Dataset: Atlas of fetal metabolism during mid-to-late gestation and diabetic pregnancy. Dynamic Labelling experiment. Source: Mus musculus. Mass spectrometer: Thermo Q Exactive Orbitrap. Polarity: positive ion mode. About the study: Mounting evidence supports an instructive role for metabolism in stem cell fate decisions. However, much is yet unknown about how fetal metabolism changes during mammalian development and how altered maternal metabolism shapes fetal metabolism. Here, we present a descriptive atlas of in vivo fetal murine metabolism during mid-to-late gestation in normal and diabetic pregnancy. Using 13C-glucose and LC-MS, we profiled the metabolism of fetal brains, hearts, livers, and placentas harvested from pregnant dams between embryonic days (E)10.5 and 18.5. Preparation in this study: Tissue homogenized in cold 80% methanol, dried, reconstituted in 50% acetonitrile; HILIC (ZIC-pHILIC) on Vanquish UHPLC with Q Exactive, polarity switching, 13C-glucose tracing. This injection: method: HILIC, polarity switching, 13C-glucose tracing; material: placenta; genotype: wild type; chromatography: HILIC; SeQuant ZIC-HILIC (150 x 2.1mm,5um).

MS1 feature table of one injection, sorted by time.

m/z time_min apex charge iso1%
344.8904 17.59 4.5e3 - -
169.0969 17.59 3.0e3 - -
215.0764 17.65 6.6e3 - -
220.9247 17.65 4.6e3 - -
404.8575 17.65 4.3e3 - -
263.0820 17.65 4.1e3 - -
153.0505 17.65 3.6e3 - -
396.9150 17.65 3.4e3 - -
155.1177 17.65 3.1e3 - -
382.8756 17.71 5.8e3 - -
81.0452 17.71 3.7e3 - -
151.0864 17.71 3.2e3 - -
112.0758 17.76 6.7e3 - -
206.9429 17.76 3.8e3 - -
240.1223 17.76 3.0e3 - -
144.9272 17.82 9.1e4 - -
316.1875 17.82 1.6e4 - -
544.8039 17.82 5.4e3 - -
332.1845 17.82 4.1e3 - -
353.9199 17.82 3.6e3 - -
168.1381 17.82 3.4e3 - -
137.0708 17.82 3.4e3 - -
227.2003 17.82 2.8e3 - -
212.0809 17.88 1.6e4 - -
156.1382 17.88 4.0e3 - -
244.1325 17.88 3.4e3 - -
286.9274 17.88 3.4e3 - -
181.0969 17.88 3.4e3 - -
224.1272 17.94 3.7e3 - -
153.0657 17.94 3.4e3 - -
139.1227 17.94 3.3e3 - -
140.1068 17.94 3.0e3 - -
300.8967 17.99 1.8e4 - -
422.8635 17.99 1.5e4 - -
242.9068 17.99 3.8e3 - -
198.1486 17.99 3.1e3 - -
229.1989 17.99 3.1e3 - -
92.0710 17.99 2.6e3 - -
200.1644 18.05 3.8e3 - -
81.0259 18.05 3.4e3 - -
